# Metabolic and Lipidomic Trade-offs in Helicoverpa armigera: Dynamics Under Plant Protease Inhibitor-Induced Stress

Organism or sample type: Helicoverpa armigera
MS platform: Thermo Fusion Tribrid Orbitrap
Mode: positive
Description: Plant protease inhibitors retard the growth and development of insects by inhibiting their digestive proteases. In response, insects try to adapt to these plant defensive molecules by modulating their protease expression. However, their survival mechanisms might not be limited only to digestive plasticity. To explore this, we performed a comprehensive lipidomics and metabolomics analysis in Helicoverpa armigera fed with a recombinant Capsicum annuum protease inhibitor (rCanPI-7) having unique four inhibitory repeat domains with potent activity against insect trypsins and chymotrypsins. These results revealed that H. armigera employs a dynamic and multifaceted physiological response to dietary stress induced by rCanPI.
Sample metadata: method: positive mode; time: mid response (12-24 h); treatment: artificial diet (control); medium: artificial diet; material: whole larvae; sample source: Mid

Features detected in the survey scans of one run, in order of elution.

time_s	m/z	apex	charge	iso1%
350	607.458	8.2e4	-	-
350	833.575	7.9e4	-	-
350	717.546	6.8e4	-	-
350	645.469	6.0e4	-	-
350	523.158	6.0e4	-	-
350	1195.986	5.3e4	-	-
350	703.526	5.2e4	-	-
350	609.474	5.0e4	-	-
350	262.888	5.0e4	-	-
350	770.498	4.8e4	-	-
350	617.346	4.5e4	-	-
350	743.562	4.4e4	-	-
352	629.440	5.8e5	1	39
352	546.354	2.8e5	1	36
352	633.471	2.5e5	1	30
352	745.535	2.3e5	1	53
352	613.445	1.9e5	1	42
352	441.253	1.6e5	1	20
352	542.322	1.3e5	-	-
352	544.338	1.2e5	-	-
352	1037.744	1.0e5	-	-
352	719.520	1.0e5	1	51
352	743.521	9.2e4	-	-
352	679.527	9.0e4	-	-
352	632.459	8.7e4	-	-
352	697.537	7.7e4	-	-
352	804.555	7.1e4	-	-
352	333.167	6.7e4	-	-
352	611.429	6.4e4	1	49
352	606.473	6.0e4	-	-
352	591.145	5.8e4	-	-
352	649.473	4.8e4	-	-
352	518.324	4.2e4	-	-
354	591.364	3.5e5	1	31
354	541.348	2.9e5	1	33
354	423.346	2.5e5	1	20
354	341.320	2.1e5	1	24
354	308.295	1.6e5	-	-
354	267.211	1.3e5	-	-
354	339.305	1.3e5	-	-
354	243.211	1.1e5	-	-
354	367.357	1.0e5	-	-
354	315.268	8.1e4	-	-
354	476.410	8.0e4	-	-
354	335.273	7.9e4	-	-
354	359.331	7.7e4	-	-
354	227.180	6.8e4	-	-
354	313.289	6.5e4	-	-
354	381.352	6.0e4	-	-
354	291.232	5.6e4	-	-
354	623.454	5.4e4	-	-
354	688.406	4.9e4	-	-
354	853.541	4.8e4	-	-
354	381.316	4.4e4	-	-
354	385.368	4.3e4	-	-
354	581.336	4.1e4	-	-
355	273.221	1.1e6	1	21
355	483.384	1.1e6	1	38
355	325.289	4.7e5	1	31
355	1023.764	4.6e5	1	72
355	257.227	4.6e5	1	22
355	447.270	4.6e5	1	25
355	337.289	3.8e5	1	26
355	465.373	3.6e5	1	30
355	271.242	3.4e5	1	24
355	395.368	3.2e5	1	30
355	341.284	3.1e5	1	24
355	393.352	3.0e5	1	31
355	355.300	2.9e5	1	35
355	283.242	2.8e5	1	23
355	269.227	2.8e5	1	21
355	255.211	2.7e5	1	22
355	411.363	2.2e5	1	33
355	297.258	2.1e5	1	27
355	323.274	1.9e5	1	32
355	523.400	1.8e5	-	-
355	327.305	1.8e5	1	28
355	313.253	1.8e5	-	-
355	299.237	1.8e5	1	22
355	395.256	1.8e5	-	-
355	367.300	1.8e5	1	35
355	301.253	1.7e5	1	22
355	281.227	1.7e5	-	-
355	287.237	1.6e5	-	-
355	311.274	1.5e5	-	-
355	327.268	1.5e5	1	35
355	349.289	1.5e5	1	30
355	353.320	1.4e5	1	38
355	343.300	1.4e5	1	27
355	229.195	1.3e5	-	-
355	329.284	1.3e5	-	-
355	275.237	1.2e5	-	-
355	259.206	1.1e5	-	-
355	259.242	9.9e4	-	-
355	656.499	9.9e4	1	36
355	523.406	9.4e4	-	-
355	261.222	8.8e4	-	-
355	285.258	8.4e4	-	-
355	285.221	8.4e4	-	-
355	359.295	7.7e4	-	-
